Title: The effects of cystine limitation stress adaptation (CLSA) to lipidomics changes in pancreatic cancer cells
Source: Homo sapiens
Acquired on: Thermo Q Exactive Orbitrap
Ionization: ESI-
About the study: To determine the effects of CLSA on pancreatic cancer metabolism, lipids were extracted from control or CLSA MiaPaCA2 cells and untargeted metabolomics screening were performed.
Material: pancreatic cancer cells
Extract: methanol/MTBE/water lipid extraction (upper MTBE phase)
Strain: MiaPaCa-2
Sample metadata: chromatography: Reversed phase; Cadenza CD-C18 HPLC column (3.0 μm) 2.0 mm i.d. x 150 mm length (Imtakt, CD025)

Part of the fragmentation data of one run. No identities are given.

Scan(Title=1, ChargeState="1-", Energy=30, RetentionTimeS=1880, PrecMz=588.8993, peakList=[(58.0195,6),(59.9447,6),(71.1015,10),(112.9868,100),(180.9738,27),(247.7672,6),(304.3754,7),(457.2925,7),(531.1398,8),(554.4429,6)])

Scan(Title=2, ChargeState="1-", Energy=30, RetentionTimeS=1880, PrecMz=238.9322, peakList=[(57.0343,3),(69.0515,10),(69.0536,6),(102.9579,100),(111.0462,2),(112.9866,7),(130.9933,2),(137.0622,2),(151.1137,3),(154.0644,8),(155.0135,2),(170.9886,2),(175.0197,2),(195.1031,3),(195.1396,35),(223.0287,10)])

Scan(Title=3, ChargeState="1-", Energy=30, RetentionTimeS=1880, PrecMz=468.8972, peakList=[(61.9882,4),(69.0485,11),(69.0505,17),(85.0330,3),(110.8884,3),(112.9867,100),(129.9768,29),(180.9737,14),(220.1580,3),(241.2839,3),(265.0434,3),(281.3124,3),(284.9957,5),(305.0016,6),(356.4293,3),(396.4479,3),(427.4727,3),(449.3195,3)])

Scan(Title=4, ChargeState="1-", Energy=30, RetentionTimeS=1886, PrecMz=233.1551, peakList=[(83.0507,2),(233.1550,100)])

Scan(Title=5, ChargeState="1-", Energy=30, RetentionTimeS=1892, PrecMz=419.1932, peakList=[(57.0344,70),(87.0095,100),(139.0777,47),(146.9669,75),(156.9725,42),(157.0918,42),(235.1357,47),(255.0054,51),(256.1261,41),(279.8283,45),(385.8968,46)])

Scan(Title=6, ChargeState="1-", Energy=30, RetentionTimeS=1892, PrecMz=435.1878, peakList=[(56.9610,59),(57.0344,89),(87.0095,70),(94.9960,68),(112.9868,100),(157.9632,59),(231.9320,99),(267.0815,59),(274.9279,60),(331.3248,62),(339.3389,68)])

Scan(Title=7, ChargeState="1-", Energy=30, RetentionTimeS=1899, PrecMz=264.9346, peakList=[(61.9882,33),(68.9958,16),(96.9612,2),(112.9867,100),(129.9767,14),(130.9936,3),(177.0678,2),(194.9894,3),(204.9922,2),(212.0743,2),(219.1036,3)])

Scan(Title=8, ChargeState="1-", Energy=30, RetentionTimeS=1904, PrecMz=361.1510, peakList=[(50.0287,25),(69.9079,48),(69.9097,58),(87.0093,57),(99.0462,46),(112.9867,57),(130.9850,27),(149.8851,31),(157.0126,100),(185.9860,26),(308.0246,25)])

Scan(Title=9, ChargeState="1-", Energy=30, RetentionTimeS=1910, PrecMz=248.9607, peakList=[(112.9867,100)])

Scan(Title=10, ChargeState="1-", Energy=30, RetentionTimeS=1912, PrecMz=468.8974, peakList=[(61.9882,8),(90.0449,5),(103.8788,4),(107.0758,3),(112.9868,100),(129.9767,27),(176.7951,4),(221.1386,3),(237.2660,4),(283.8015,4),(295.1688,4),(305.0023,4)])

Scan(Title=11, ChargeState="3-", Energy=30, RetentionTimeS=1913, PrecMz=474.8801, peakList=[(112.3578,76),(112.9866,100),(115.9221,83),(137.9706,75),(142.0673,68),(142.6891,61),(144.5224,70),(149.8816,63),(236.3202,69),(272.9414,78),(288.7640,69),(333.4193,73),(359.9665,68),(743.8546,77),(809.2043,75),(891.9096,91),(1148.8004,86)])

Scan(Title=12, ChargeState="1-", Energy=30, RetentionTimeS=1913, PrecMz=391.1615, peakList=[(61.9882,27),(65.9597,19),(79.9054,21),(79.9075,21),(87.0094,42),(95.0953,17),(99.0464,22),(102.9578,100),(112.9867,21),(119.9480,71),(129.9767,21),(250.9673,20),(266.9859,40),(268.7489,20),(286.9927,29),(333.0422,17),(379.2161,19)])

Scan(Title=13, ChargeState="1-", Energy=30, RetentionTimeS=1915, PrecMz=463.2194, peakList=[(57.0343,65),(87.0094,100),(95.0510,67),(122.8658,53),(140.0914,49),(167.1181,57),(431.9351,56),(431.9725,59)])

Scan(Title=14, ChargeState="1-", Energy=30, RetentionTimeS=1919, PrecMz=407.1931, peakList=[(57.0344,100),(59.0137,64),(87.0094,95),(115.9170,51),(180.2135,47),(203.9379,55),(216.9595,46),(382.2646,59)])

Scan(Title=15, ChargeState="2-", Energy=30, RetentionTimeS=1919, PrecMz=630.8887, peakList=[(97.2622,30),(112.9866,64),(151.1403,4),(154.9750,17),(180.9736,7),(188.3614,4),(188.9691,4),(192.4941,4),(204.1398,3),(211.8660,4),(222.9617,100),(239.0557,4),(248.9609,7),(280.6024,4),(288.8778,4),(290.9487,82),(308.7317,4),(473.4435,4),(727.8732,4),(736.8287,4),(872.0454,5),(1007.7856,5),(1039.4775,4),(1127.5930,4)])

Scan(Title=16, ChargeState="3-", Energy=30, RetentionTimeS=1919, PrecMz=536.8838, peakList=[(112.9867,100),(117.1961,4),(129.9767,7),(151.0694,5),(151.8319,4),(180.9737,22),(203.0834,5),(248.9608,28),(293.9436,5),(359.2740,5),(366.9438,5),(372.9917,7),(382.4511,5),(409.4322,5),(441.8719,6),(581.4155,5),(612.3522,6),(834.4395,6),(863.5732,5)])

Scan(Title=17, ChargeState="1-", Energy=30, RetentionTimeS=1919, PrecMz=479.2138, peakList=[(55.0511,91),(61.9273,96),(166.1709,100),(214.0920,92),(303.9366,96)])

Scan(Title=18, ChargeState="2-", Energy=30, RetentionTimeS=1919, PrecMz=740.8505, peakList=[(102.1654,4),(107.2931,4),(112.9867,100),(128.0684,4),(129.9770,5),(180.9740,34),(240.9860,6),(242.9366,4),(248.9605,77),(264.9493,8),(290.9488,16),(316.9480,17),(332.9369,8),(343.9156,5),(400.9238,8),(463.0196,4),(737.9429,4),(1125.1355,6)])

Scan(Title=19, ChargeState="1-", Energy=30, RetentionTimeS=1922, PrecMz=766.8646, peakList=[(61.9883,8),(72.0112,8),(95.1080,7),(102.8703,8),(102.9579,10),(104.1143,8),(112.9867,100),(175.1150,9),(222.9620,73),(290.9489,75),(305.7798,8),(483.4656,9),(543.1495,9),(641.7428,9)])

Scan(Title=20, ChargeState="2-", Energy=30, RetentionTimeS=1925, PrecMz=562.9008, peakList=[(85.1732,5),(97.2618,47),(112.9866,65),(141.2794,5),(154.9748,25),(177.6380,4),(180.9741,6),(222.9617,100),(240.5493,4),(290.9485,32),(527.5004,5),(719.4105,6),(806.8312,7),(852.6777,5),(1084.7618,5)])

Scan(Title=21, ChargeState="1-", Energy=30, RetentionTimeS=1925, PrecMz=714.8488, peakList=[(54.0131,10),(61.9882,21),(75.9705,10),(94.9192,9),(102.9578,56),(112.9868,100),(115.0113,10),(127.9624,9),(170.9450,11),(222.9615,50),(238.9319,44),(248.9607,12),(288.6940,10),(290.9486,36),(413.2418,9),(414.8438,10),(510.4848,11),(696.7751,11)])

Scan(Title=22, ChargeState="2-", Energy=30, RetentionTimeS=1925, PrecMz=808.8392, peakList=[(112.9866,72),(122.2184,4),(129.7454,5),(129.9765,11),(137.6020,6),(170.1230,5),(180.9738,29),(193.8160,5),(211.8576,5),(248.9607,100),(258.2679,5),(261.2437,5),(264.9494,7),(269.3100,4),(290.9487,9),(316.9479,54),(332.9367,21),(384.9358,5),(400.9255,8),(585.3795,5)])

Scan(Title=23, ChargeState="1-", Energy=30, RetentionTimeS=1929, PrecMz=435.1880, peakList=[(52.0030,29),(57.0344,52),(57.9272,23),(61.0705,21),(112.9867,100),(144.9923,26),(168.0610,26),(187.9424,52),(231.9319,57),(253.0940,28),(280.7803,26),(281.3389,29),(375.0952,24)])

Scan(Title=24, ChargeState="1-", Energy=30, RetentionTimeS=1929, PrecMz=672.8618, peakList=[(61.9882,5),(87.0096,3),(112.9867,100),(129.9766,7),(148.0647,3),(154.9749,4),(180.9738,19),(222.9616,3),(248.9610,26),(264.9487,3),(297.0590,3),(297.3483,3),(362.7239,3),(503.4679,3),(609.4276,3)])

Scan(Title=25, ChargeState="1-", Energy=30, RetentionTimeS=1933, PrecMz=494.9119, peakList=[(61.9882,6),(87.0095,5),(107.8833,4),(112.9868,100),(154.9747,29),(154.9968,8),(222.9616,71),(248.2334,4),(293.0428,5),(324.2437,5),(354.9700,5),(389.0596,5),(401.4202,4),(422.4857,5)])

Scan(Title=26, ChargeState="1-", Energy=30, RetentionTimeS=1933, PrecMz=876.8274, peakList=[(61.9359,5),(61.9882,9),(112.9868,100),(129.9767,8),(180.9738,19),(223.1978,4),(227.0390,5),(232.2379,4),(236.8549,4),(248.9604,62),(258.1404,5),(290.9492,7),(316.9485,10),(400.9237,7),(734.6664,5)])

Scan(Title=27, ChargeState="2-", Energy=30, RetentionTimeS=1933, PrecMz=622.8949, peakList=[(90.1700,11),(97.2623,100),(111.3853,12),(112.9868,81),(146.9669,16),(170.0602,13),(185.4426,13),(241.8267,12),(248.9608,30),(293.9556,13),(316.9466,15),(532.6880,13),(816.7216,16),(1086.6694,16)])

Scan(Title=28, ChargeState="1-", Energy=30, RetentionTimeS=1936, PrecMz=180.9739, peakList=[(112.9867,100),(136.9846,8),(180.9744,2)])

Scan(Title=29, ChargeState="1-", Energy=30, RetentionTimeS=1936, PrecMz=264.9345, peakList=[(61.9882,14),(68.9958,6),(112.9867,100),(129.9768,6)])

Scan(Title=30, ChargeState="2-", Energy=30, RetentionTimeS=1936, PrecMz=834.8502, peakList=[(129.9766,6),(160.1783,4),(180.9736,6),(188.2013,4),(222.9615,44),(248.9607,40),(290.9486,100),(316.9473,16),(350.2370,4),(358.9358,16),(372.3588,4),(384.9354,8),(426.9233,8),(447.3047,5),(458.9727,4),(463.1869,5),(484.7727,4),(549.0203,4),(601.8484,5),(775.3665,4),(1245.5319,5),(1384.5334,5)])
